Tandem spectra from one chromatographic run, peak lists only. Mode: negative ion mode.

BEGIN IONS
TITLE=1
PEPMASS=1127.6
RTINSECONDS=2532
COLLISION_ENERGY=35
927.1 999
1089.0 218
1108.9 809
END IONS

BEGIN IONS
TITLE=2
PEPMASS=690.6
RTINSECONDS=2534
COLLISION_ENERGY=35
387.0 341
578.4 183
599.6 183
626.0 499
627.1 207
642.1 238
643.7 996
645.8 669
647.2 210
672.5 999
END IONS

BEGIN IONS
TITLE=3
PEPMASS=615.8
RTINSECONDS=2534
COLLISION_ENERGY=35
469.2 565
556.1 204
569.3 451
570.2 190
579.3 999
584.8 232
592.4 683
597.0 314
598.1 675
607.0 204
END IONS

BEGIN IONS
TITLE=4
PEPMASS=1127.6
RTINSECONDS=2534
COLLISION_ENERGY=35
1104.7 999
END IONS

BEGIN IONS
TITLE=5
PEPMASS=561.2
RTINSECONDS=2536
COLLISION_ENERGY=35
429.3 178
514.9 202
517.3 305
518.9 163
525.9 246
537.8 336
542.3 377
543.0 999
544.0 294
561.3 207
END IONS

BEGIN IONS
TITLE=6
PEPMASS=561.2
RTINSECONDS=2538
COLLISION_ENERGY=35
287.1 223
299.1 135
448.0 301
471.0 182
473.7 230
514.7 437
515.7 208
541.3 190
542.9 999
544.3 286
END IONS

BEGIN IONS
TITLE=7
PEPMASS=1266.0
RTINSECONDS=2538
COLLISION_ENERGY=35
1106.1 999
1244.9 65
1255.8 59
END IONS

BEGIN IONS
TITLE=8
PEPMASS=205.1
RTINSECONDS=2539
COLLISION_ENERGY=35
160.8 28
187.1 999
END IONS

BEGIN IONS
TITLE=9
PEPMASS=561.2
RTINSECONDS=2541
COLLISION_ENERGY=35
245.1 315
469.1 456
492.8 286
514.5 999
515.2 289
516.0 311
517.7 818
542.5 502
550.5 221
551.5 283
END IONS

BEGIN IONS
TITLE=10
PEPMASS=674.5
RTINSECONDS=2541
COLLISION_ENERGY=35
611.8 418
617.9 679
626.3 416
627.8 999
632.9 415
651.5 354
654.2 526
655.8 583
656.6 677
657.6 351
END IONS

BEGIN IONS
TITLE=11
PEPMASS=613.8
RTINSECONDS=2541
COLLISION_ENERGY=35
451.4 324
476.1 340
554.5 350
567.9 999
577.2 298
578.1 432
581.6 536
594.7 945
595.8 531
604.1 449
END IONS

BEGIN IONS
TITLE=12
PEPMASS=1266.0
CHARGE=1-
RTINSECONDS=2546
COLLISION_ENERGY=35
1106.0 999
1119.2 27
1244.2 109
1247.8 79
END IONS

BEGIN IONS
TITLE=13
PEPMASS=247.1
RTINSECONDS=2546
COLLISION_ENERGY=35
185.1 78
203.0 95
211.1 966
213.2 39
229.1 999
END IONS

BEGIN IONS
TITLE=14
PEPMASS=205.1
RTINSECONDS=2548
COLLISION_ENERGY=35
187.1 999
189.2 23
END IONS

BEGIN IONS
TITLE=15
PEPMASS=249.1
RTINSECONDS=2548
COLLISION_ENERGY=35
187.1 73
213.1 50
231.0 999
END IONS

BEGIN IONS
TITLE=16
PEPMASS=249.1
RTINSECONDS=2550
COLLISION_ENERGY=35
137.1 41
187.1 121
203.0 35
205.1 45
213.2 36
231.1 999
END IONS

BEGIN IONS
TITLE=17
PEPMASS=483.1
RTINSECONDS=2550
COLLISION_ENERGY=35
381.1 94
398.3 106
436.9 999
438.6 202
442.8 107
447.0 135
461.4 138
465.1 552
466.8 106
473.9 668
END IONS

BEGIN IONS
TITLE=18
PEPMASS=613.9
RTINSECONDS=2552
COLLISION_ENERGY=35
285.7 273
517.9 277
523.2 435
527.9 299
550.1 295
567.1 656
568.0 326
591.9 401
596.0 550
605.1 999
END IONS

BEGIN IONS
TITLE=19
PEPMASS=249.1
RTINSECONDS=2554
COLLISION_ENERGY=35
137.0 55
171.0 22
187.0 139
204.8 59
213.1 66
231.1 999
END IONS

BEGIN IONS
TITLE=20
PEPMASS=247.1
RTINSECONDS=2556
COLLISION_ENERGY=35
167.1 23
185.2 47
203.0 75
211.1 684
213.0 46
229.2 999
END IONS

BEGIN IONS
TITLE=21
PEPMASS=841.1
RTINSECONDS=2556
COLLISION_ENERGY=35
612.4 893
709.3 446
745.2 178
748.5 256
750.8 232
760.4 182
794.7 999
810.7 584
822.9 715
841.1 982
END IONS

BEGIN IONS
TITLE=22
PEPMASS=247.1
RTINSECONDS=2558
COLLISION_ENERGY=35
200.9 38
203.1 44
211.1 705
213.1 43
229.1 999
END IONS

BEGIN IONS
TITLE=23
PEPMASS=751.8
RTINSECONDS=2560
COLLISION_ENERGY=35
565.1 277
684.6 369
687.7 213
694.0 732
705.1 999
719.0 730
724.1 320
727.2 423
733.9 780
751.7 672
END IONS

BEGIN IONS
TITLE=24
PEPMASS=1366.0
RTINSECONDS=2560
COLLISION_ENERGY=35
1306.8 999
END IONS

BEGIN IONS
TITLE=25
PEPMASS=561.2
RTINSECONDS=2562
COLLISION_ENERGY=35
333.5 87
381.6 193
417.4 83
480.1 220
488.7 152
515.0 999
541.1 157
542.9 610
544.2 85
552.6 300
END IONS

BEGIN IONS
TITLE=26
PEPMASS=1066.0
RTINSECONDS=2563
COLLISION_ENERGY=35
806.4 65
906.0 999
1022.0 98
1043.6 218
1047.5 37
END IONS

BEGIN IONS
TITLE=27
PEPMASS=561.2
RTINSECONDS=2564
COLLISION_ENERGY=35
368.9 190
415.1 208
473.4 399
480.5 256
515.0 443
541.2 449
542.8 999
543.5 210
547.9 166
560.9 153
END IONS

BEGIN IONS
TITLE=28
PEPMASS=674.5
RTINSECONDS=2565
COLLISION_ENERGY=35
545.3 172
588.9 267
603.1 173
627.9 465
628.8 222
651.0 999
652.0 229
654.6 226
657.0 350
666.0 198
END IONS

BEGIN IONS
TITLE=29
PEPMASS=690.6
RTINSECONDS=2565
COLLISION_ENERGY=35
544.7 185
590.3 291
605.1 155
625.9 249
643.8 340
645.0 999
646.4 436
670.2 214
672.1 502
673.0 170
END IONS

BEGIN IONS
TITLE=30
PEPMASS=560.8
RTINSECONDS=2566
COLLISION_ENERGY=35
395.3 191
476.2 84
479.9 92
514.7 255
524.9 116
533.9 73
538.5 117
542.9 999
551.3 256
561.2 277
END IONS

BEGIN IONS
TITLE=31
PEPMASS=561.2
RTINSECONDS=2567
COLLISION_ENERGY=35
361.1 157
447.4 172
504.0 173
514.8 233
519.0 216
525.0 199
529.7 180
538.5 279
542.8 999
551.7 638
END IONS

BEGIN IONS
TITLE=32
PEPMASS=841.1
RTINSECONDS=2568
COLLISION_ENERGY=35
705.3 226
732.7 77
793.0 221
794.8 195
803.9 429
812.3 261
821.8 447
822.5 999
823.8 76
824.9 340
END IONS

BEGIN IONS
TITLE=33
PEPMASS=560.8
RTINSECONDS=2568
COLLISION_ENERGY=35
485.9 146
493.2 166
496.9 319
514.0 399
514.9 330
516.6 247
538.3 588
539.4 327
542.5 999
543.6 539
END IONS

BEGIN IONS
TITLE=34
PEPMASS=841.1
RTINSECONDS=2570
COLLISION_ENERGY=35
715.2 398
778.5 243
784.1 723
785.9 161
791.0 706
794.9 175
811.8 999
814.2 529
822.3 324
841.1 273
END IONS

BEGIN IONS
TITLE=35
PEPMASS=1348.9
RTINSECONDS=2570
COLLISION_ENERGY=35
1335.9 999
END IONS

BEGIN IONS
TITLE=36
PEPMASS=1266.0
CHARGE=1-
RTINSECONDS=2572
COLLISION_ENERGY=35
1006.2 303
1105.8 999
1106.5 174
1201.3 188
1237.5 267
1239.0 319
1248.1 673
1266.2 381
END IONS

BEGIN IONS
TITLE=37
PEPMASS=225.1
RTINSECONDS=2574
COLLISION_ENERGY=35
178.8 20
207.0 999
209.0 170
END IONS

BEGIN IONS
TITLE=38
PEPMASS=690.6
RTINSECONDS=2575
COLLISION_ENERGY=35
471.7 559
600.8 402
611.2 291
643.8 999
644.9 461
666.8 360
671.9 447
673.0 426
675.1 212
681.5 308
END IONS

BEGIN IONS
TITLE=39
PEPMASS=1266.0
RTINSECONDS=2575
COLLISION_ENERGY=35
1105.8 919
1242.6 999
END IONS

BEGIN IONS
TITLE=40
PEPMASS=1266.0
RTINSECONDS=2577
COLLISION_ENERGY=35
724.4 95
1106.1 999
1248.1 364
1257.4 192
END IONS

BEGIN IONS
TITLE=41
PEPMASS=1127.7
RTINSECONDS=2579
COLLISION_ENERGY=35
1098.5 58
1108.0 999
END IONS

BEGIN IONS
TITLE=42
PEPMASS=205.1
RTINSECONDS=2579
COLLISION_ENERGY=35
187.1 999
END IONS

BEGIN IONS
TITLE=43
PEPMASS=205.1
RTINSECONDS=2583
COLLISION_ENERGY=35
187.1 999
END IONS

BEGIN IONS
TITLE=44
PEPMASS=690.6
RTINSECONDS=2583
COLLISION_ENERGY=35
504.6 260
562.1 143
637.0 408
643.8 132
644.8 563
655.0 517
660.2 146
661.2 366
669.9 400
672.1 999
END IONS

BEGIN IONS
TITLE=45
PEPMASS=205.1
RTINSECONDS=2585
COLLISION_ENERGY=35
161.0 24
187.0 999
189.0 22
END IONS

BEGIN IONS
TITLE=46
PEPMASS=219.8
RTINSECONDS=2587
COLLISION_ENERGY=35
175.1 55
201.1 999
201.9 173
END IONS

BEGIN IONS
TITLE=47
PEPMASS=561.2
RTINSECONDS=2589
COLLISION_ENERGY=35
247.2 171
310.8 223
419.8 271
474.7 205
477.9 344
515.0 999
516.7 211
542.9 949
544.0 262
560.8 414
END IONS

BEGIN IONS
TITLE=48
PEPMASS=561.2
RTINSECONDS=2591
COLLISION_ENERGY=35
387.5 129
493.2 133
497.5 138
512.7 233
514.9 979
516.5 165
537.9 216
542.3 358
543.0 999
543.9 468
END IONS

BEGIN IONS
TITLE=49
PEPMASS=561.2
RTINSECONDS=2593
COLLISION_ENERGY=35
356.9 89
361.2 103
433.2 116
467.1 94
499.3 89
514.9 209
515.7 160
542.9 999
543.8 141
552.2 620
END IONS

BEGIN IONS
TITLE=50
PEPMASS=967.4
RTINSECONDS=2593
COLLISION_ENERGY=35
464.1 280
553.4 249
806.3 670
807.0 603
884.6 877
921.8 344
939.9 875
948.8 827
949.7 999
967.2 394
END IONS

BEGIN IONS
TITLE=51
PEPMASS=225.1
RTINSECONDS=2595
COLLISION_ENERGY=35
181.0 25
207.1 999
209.1 113
END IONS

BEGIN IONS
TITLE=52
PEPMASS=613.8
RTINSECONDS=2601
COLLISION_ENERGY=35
499.1 296
523.8 255
545.1 232
568.2 999
580.0 361
591.9 282
593.4 284
596.0 261
599.9 276
604.9 259
END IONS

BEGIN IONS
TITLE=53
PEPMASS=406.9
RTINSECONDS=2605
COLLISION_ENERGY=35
293.0 121
311.0 999
316.3 35
339.1 44
360.7 83
361.3 101
363.0 109
367.9 61
371.3 64
388.9 420
END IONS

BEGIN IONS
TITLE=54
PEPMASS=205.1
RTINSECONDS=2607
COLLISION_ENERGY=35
187.1 999
189.0 30
END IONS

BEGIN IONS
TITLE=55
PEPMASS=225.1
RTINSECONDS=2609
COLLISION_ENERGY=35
207.0 999
209.1 156
END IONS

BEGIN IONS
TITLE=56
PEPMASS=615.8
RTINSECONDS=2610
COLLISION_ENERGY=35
541.7 425
546.9 300
553.1 325
569.9 369
577.6 504
579.0 443
593.8 294
597.0 999
597.9 624
606.9 884
END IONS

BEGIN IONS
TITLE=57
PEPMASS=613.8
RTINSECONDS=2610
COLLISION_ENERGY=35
362.2 274
488.0 426
567.0 545
568.0 999
569.1 713
577.2 311
595.1 502
596.1 315
604.6 592
613.7 837
END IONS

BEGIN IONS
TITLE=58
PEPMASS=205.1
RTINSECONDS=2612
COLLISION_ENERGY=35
187.1 999
END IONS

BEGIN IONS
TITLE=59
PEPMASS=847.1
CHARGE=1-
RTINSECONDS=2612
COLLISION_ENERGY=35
750.8 421
781.5 294
784.4 237
789.7 475
829.0 999
END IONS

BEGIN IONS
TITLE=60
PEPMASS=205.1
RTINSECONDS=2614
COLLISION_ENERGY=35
171.0 26
187.1 999
END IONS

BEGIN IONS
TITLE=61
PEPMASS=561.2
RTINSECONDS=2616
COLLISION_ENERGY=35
261.9 331
498.6 264
500.0 256
514.5 337
516.4 999
517.4 354
539.0 334
542.5 335
543.3 837
551.4 452
END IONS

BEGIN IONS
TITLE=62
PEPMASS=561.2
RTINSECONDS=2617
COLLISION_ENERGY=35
370.8 554
477.1 559
503.6 363
513.7 707
515.0 999
516.5 881
518.9 411
538.4 862
542.8 664
561.0 599
END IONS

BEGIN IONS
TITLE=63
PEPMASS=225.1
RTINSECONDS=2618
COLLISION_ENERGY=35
207.1 999
209.1 279
END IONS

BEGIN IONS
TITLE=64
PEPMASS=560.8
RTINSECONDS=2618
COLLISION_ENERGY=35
490.7 553
515.1 579
516.9 999
525.4 586
532.9 485
539.1 615
543.1 859
543.8 520
544.8 488
561.1 579
END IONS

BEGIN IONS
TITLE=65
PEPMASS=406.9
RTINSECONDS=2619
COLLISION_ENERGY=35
293.1 48
311.0 999
319.2 27
334.2 23
361.2 120
362.3 51
370.8 30
389.0 379
END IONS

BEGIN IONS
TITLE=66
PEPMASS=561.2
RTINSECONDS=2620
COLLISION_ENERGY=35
426.4 223
489.2 238
497.1 221
515.1 999
523.3 167
524.8 280
542.7 907
543.5 339
544.1 496
552.5 216
END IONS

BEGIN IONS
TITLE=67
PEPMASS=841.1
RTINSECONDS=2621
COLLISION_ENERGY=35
700.3 190
750.9 172
767.3 231
769.6 473
795.1 999
796.9 539
818.6 244
820.8 652
822.1 540
823.4 68
END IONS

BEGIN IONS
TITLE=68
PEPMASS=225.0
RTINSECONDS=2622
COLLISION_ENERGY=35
181.0 31
207.1 999
208.9 454
END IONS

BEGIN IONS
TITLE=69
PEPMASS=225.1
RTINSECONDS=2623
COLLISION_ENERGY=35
207.0 999
209.0 453
END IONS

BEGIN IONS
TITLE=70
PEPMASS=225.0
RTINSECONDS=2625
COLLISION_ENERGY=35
179.0 26
207.0 999
209.0 613
END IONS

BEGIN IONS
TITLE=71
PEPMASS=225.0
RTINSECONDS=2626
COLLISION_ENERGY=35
207.0 999
209.1 904
END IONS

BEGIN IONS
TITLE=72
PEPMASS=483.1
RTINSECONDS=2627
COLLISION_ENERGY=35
240.1 117
342.2 133
344.2 107
393.1 144
419.8 209
436.6 123
439.2 271
460.2 145
464.9 999
466.4 118
END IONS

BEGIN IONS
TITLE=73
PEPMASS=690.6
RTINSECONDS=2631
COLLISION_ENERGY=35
570.5 360
592.2 295
623.8 207
627.1 502
640.8 260
643.8 311
647.4 473
657.9 295
658.7 335
671.6 999
END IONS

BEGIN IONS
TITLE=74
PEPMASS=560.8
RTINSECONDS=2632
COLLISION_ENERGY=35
235.0 284
245.1 229
496.6 469
514.2 315
515.3 999
516.6 393
525.2 196
537.4 258
539.4 300
543.0 807
END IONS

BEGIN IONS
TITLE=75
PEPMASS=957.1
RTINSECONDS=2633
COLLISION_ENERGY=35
854.4 730
869.8 620
931.7 114
938.9 839
939.5 827
942.0 999
948.3 406
END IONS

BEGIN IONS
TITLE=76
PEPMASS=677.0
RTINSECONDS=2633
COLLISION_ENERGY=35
550.8 506
591.7 275
629.9 330
630.8 624
632.8 260
649.9 384
653.8 642
656.4 325
659.3 999
668.0 398
END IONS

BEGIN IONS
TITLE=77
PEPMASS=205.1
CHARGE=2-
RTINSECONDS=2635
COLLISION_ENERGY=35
187.1 999
END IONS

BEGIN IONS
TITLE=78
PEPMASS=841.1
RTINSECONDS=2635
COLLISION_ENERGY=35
303.2 192
623.6 142
748.6 116
755.0 144
758.0 133
776.6 999
794.0 241
796.9 155
824.5 172
828.6 370
END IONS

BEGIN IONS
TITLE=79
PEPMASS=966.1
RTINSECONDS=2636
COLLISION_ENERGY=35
806.1 999
823.4 383
838.7 500
849.4 100
880.5 132
913.6 282
934.5 181
943.7 116
944.4 349
948.6 309
END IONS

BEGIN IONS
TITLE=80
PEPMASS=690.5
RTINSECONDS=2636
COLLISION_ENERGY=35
583.0 191
615.7 175
634.5 168
644.2 906
645.1 407
652.9 291
658.4 485
667.4 225
675.8 197
681.9 999
END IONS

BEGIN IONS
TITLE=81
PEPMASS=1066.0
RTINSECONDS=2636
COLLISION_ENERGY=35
806.0 51
906.1 999
1047.7 62
END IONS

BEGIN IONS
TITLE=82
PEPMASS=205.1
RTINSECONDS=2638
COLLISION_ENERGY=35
187.0 999
189.1 21
END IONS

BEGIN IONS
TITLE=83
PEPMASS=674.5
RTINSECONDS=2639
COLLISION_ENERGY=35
340.5 197
595.0 203
599.8 134
601.3 365
627.2 999
629.0 505
630.2 157
636.8 164
638.9 336
656.9 183
END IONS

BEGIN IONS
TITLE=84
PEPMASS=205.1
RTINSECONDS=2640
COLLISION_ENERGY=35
187.0 999
END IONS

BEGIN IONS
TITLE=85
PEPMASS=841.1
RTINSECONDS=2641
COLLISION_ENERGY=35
427.5 148
554.4 375
794.7 257
803.3 149
812.5 222
819.6 416
823.0 999
831.3 886
END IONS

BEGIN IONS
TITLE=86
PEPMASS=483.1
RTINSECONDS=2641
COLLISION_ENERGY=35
310.9 327
387.1 342
436.9 619
439.0 545
441.0 388
445.5 275
446.9 377
465.2 999
466.0 351
483.3 617
END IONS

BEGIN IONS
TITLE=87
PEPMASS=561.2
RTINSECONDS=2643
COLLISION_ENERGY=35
371.3 168
448.0 356
457.6 134
514.9 678
517.7 147
530.2 142
542.9 999
545.9 991
553.0 781
561.4 445
END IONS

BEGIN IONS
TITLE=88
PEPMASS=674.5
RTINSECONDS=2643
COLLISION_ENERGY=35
577.8 198
590.7 316
601.2 519
625.0 408
628.0 455
628.8 184
651.2 401
655.7 418
656.6 999
674.6 184
END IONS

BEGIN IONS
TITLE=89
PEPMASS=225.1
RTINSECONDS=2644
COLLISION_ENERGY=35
207.0 999
208.9 373
END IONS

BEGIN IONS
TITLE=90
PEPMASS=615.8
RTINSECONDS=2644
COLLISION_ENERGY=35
528.8 691
542.1 737
548.0 525
553.1 532
568.5 705
580.3 999
581.4 691
594.3 789
598.9 608
615.7 902
END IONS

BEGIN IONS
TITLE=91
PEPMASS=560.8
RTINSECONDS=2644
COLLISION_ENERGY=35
401.1 373
441.3 506
487.0 299
496.0 404
515.0 540
515.8 270
517.1 390
518.0 374
541.7 326
542.3 999
END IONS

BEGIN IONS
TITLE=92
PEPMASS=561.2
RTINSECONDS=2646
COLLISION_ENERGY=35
465.4 237
498.5 834
514.8 799
517.5 430
526.1 191
538.5 221
539.3 218
542.7 999
543.5 761
560.9 459
END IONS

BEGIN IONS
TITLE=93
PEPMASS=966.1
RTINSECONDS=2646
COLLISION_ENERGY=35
806.0 999
877.7 277
897.8 80
904.5 53
918.0 116
937.5 77
943.8 93
947.7 53
END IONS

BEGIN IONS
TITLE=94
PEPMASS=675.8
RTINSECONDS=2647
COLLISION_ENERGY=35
400.0 598
490.1 507
526.8 410
630.0 438
630.8 799
638.2 788
657.2 999
658.1 551
666.6 717
667.7 839
END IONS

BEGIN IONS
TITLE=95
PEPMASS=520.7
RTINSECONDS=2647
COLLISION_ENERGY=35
322.9 261
391.1 373
424.9 529
452.8 375
472.7 317
474.0 743
474.7 562
475.5 670
503.0 446
513.2 999
END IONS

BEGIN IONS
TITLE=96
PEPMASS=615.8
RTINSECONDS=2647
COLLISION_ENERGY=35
487.1 999
490.4 220
570.8 223
583.7 912
592.2 321
592.8 252
598.1 796
600.9 254
607.0 961
615.7 241
END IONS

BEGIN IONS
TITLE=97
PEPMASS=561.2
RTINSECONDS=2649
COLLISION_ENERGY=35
429.5 113
454.6 282
495.5 131
512.3 192
515.1 999
525.1 400
535.2 146
542.6 581
543.4 139
552.9 318
END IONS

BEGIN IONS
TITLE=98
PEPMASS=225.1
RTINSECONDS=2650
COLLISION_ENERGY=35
207.0 999
209.0 142
END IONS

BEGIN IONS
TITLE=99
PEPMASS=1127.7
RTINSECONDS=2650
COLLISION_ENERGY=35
1081.1 393
1082.5 920
1108.9 999
END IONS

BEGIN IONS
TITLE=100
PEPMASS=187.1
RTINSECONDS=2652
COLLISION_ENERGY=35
74.9 83
92.9 47
125.0 81
128.9 41
143.1 198
145.1 39
169.0 164
171.1 999
END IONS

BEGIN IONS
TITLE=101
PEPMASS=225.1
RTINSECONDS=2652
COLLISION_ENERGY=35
207.0 999
209.0 134
END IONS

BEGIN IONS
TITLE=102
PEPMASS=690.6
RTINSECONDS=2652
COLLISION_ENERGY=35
457.2 108
494.1 265
593.9 319
616.7 134
644.9 143
667.3 348
672.1 999
673.1 290
681.8 133
682.5 223
END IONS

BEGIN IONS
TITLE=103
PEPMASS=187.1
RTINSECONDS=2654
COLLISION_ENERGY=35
75.0 50
125.0 57
126.1 32
129.0 42
141.1 50
143.0 165
145.2 86
169.0 180
171.0 999
END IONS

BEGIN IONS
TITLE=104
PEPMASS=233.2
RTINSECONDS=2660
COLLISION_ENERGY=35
164.8 25
189.1 38
215.1 999
233.1 34
END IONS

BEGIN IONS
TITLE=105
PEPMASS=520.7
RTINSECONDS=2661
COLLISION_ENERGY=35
309.1 209
371.4 231
450.3 195
474.0 999
475.4 572
476.4 200
477.3 504
482.9 350
496.9 208
502.4 738
END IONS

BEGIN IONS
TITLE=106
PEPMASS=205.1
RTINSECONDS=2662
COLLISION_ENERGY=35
187.0 999
END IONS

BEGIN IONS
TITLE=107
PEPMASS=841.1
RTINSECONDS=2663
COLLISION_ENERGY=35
702.1 349
706.3 100
760.9 999
778.4 373
780.2 389
792.8 148
794.6 307
823.0 344
823.6 236
841.2 222
END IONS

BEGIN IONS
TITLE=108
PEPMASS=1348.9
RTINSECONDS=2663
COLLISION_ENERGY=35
1329.7 999
END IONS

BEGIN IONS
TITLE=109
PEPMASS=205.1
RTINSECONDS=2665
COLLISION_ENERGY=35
187.1 999
END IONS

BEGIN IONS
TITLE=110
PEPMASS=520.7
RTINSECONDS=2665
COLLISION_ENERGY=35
189.2 160
367.2 201
374.1 221
393.3 276
459.8 230
474.7 999
475.7 570
502.1 481
503.1 536
512.1 252
END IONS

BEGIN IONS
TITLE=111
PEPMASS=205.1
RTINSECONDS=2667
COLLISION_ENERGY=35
187.1 999
189.0 24
END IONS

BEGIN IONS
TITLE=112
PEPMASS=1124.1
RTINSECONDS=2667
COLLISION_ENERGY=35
1035.4 584
1060.7 249
1066.8 257
1078.9 218
1079.6 318
1086.9 999
1101.3 938
1104.6 402
END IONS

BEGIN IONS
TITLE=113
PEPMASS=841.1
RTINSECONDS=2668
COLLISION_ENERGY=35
637.5 756
752.7 240
773.1 197
777.4 686
788.7 688
792.5 999
795.0 588
797.6 241
799.6 368
804.7 467
END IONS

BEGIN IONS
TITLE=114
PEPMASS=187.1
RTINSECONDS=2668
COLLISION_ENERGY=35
74.9 34
92.8 54
125.1 79
128.8 41
141.0 53
143.0 190
145.0 78
156.9 23
169.0 237
171.0 999
END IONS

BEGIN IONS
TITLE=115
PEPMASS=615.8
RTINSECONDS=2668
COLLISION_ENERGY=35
360.0 151
373.3 269
412.9 419
547.3 144
573.2 237
593.4 639
597.2 513
598.1 999
602.5 145
605.8 503
END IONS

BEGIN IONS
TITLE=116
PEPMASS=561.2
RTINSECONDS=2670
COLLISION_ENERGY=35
441.4 222
447.3 310
464.0 568
465.1 313
466.1 252
502.7 376
515.0 999
527.4 233
542.8 789
543.6 646
END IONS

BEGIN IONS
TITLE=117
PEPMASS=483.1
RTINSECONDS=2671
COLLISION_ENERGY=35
335.3 237
386.9 265
437.0 361
440.2 440
460.9 270
465.0 999
466.1 755
467.9 346
473.8 319
474.5 676
END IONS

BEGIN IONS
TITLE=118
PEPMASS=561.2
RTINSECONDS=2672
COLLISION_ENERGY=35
369.2 428
465.3 259
515.1 583
517.1 256
525.1 391
530.9 382
537.8 604
542.6 999
543.2 413
544.0 249
END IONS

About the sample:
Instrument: LTQ-FT (Thermo Fisher Scientific)
This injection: blank or medium control
Data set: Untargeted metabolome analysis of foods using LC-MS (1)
